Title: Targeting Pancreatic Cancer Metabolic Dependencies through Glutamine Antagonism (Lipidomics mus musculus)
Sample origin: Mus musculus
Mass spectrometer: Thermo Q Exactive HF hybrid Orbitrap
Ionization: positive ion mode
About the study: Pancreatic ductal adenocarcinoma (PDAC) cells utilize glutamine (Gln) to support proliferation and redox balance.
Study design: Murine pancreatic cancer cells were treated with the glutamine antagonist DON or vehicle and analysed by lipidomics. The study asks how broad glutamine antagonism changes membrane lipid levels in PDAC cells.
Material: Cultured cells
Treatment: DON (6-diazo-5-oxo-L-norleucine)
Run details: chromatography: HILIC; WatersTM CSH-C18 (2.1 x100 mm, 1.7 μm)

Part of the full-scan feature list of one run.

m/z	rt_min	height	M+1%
724.6975	19.10	2.6e4	-
355.2591	19.12	1.9e5	17
359.2541	19.12	1.7e5	-
373.2698	19.12	1.6e5	-
356.2544	19.12	1.6e5	-
353.2437	19.12	1.6e5	20
357.2748	19.12	1.5e5	-
361.2697	19.12	1.5e5	-
360.2745	19.12	1.5e5	-
371.2542	19.12	1.4e5	-
387.2854	19.12	1.4e5	-
385.2698	19.12	1.4e5	-
357.2385	19.12	1.4e5	-
358.2589	19.12	1.3e5	-
399.2855	19.12	1.3e5	-
375.2853	19.12	1.3e5	-
369.2748	19.12	1.3e5	-
370.2700	19.12	1.2e5	-
356.2433	19.12	1.2e5	-
397.2699	19.12	1.2e5	-
358.2701	19.12	1.1e5	-
368.2544	19.12	1.1e5	-
401.3012	19.12	1.1e5	-
359.2904	19.12	1.1e5	-
384.2857	19.12	1.0e5	-
367.2592	19.12	1.0e5	-
413.3011	19.12	1.0e5	-
383.2541	19.12	1.0e5	-
371.2905	19.12	9.8e4	-
382.2701	19.12	9.8e4	-
372.2857	19.12	9.6e4	-
372.2746	19.12	9.5e4	-
369.2386	19.12	9.5e4	-
354.2389	19.12	9.4e4	-
411.2856	19.12	9.3e4	-
406.2802	19.12	9.1e4	-
396.2858	19.12	9.1e4	-
355.2228	19.12	9.1e4	-
389.3010	19.12	9.0e4	-
400.2807	19.12	8.8e4	-
415.2804	19.12	8.4e4	-
412.2808	19.12	8.3e4	-
362.2538	19.12	8.3e4	-
376.2694	19.12	8.3e4	-
386.2650	19.12	8.2e4	-
374.2902	19.12	8.2e4	-
352.2596	19.12	8.2e4	-
429.2962	19.12	8.1e4	-
388.2695	19.12	8.1e4	-
394.2702	19.12	8.1e4	-
388.2807	19.12	8.1e4	-
386.2902	19.12	8.1e4	-
390.2849	19.12	8.0e4	-
387.2491	19.12	8.0e4	-
389.2647	19.12	7.9e4	-
372.2494	19.12	7.9e4	-
383.2905	19.12	7.9e4	-
386.3012	19.12	7.8e4	-
360.2493	19.12	7.8e4	-
401.2647	19.12	7.7e4	-
370.2591	19.12	7.6e4	-
403.2804	19.12	7.6e4	-
398.2651	19.12	7.5e4	-
381.2749	19.12	7.5e4	-
413.2649	19.12	7.5e4	-
374.2650	19.12	7.4e4	-
363.2853	19.12	7.3e4	-
414.2965	19.12	7.2e4	-
417.2961	19.12	7.2e4	-
384.2494	19.12	7.2e4	-
431.3119	19.12	7.1e4	-
379.2590	19.12	7.1e4	-
427.3169	19.12	7.1e4	-
358.2338	19.12	7.1e4	-
380.2545	19.12	7.0e4	-
354.2642	19.12	7.0e4	-
374.2539	19.12	7.0e4	-
443.3119	19.12	6.9e4	-
385.3060	19.12	6.9e4	-
427.2805	19.12	6.9e4	-
400.2696	19.12	6.9e4	-
364.2694	19.12	6.9e4	-
352.2485	19.12	6.9e4	-
410.3015	19.12	6.8e4	-
402.2963	19.12	6.8e4	-
366.2389	19.12	6.8e4	-
398.3015	19.12	6.8e4	-
360.2383	19.12	6.8e4	-
428.3120	19.12	6.7e4	-
377.2646	19.12	6.7e4	-
399.2492	19.12	6.7e4	-
362.2901	19.12	6.6e4	-
356.2907	19.12	6.6e4	-
440.3122	19.12	6.5e4	-
352.2233	19.12	6.5e4	-
438.2965	19.12	6.5e4	-
354.2278	19.12	6.4e4	-
416.3121	19.12	6.4e4	-
381.2386	19.12	6.3e4	-
403.3167	19.12	6.2e4	-
